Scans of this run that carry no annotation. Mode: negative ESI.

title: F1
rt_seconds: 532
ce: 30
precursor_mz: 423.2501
mass_to_charge: [255.2341]
rel: [100.0]

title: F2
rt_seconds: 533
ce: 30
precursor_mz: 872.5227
mass_to_charge: [100.9327,130.9439,702.7134]
rel: [31.3,100.0,12.0]

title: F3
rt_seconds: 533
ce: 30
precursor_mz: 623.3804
mass_to_charge: [415.3218]
rel: [100.0]

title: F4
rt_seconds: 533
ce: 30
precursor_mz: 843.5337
mass_to_charge: [843.5343]
rel: [100.0]

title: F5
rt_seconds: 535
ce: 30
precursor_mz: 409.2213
mass_to_charge: [335.2382,353.2461,409.2164]
rel: [100.0,10.7,53.2]

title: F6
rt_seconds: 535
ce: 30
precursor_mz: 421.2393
mass_to_charge: [110.9864,185.0233]
rel: [42.8,100.0]

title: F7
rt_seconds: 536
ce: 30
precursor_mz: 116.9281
mass_to_charge: [100.9244]
rel: [100.0]

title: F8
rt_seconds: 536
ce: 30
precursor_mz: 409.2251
mass_to_charge: [201.1536,335.2389,353.2466,393.2829]
rel: [9.0,100.0,12.6,12.7]

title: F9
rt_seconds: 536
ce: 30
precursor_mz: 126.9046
mass_to_charge: [126.9045]
rel: [100.0]

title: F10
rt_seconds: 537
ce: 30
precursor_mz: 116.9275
mass_to_charge: [100.9252]
rel: [100.0]

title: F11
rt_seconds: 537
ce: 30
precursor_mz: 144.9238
mass_to_charge: [100.9331]
rel: [100.0]

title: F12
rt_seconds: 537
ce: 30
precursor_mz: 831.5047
mass_to_charge: [391.2280,831.5090]
rel: [19.7,100.0]

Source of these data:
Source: Ipomoea batatas
Instrument: Shimadzu LCMS-9030
Preparation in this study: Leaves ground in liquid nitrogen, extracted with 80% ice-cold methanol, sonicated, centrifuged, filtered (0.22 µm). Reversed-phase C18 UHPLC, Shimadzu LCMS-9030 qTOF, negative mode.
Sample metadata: strain: Atacama; material: leaves; extract: 80% methanol; method: reversed-phase C18, negative mode, Shimadzu LCMS-9030 qTOF; chromatography: Reversed phase; Shim pack Velox C18 (100 x 2.1 mm, 2.7 um)
Study: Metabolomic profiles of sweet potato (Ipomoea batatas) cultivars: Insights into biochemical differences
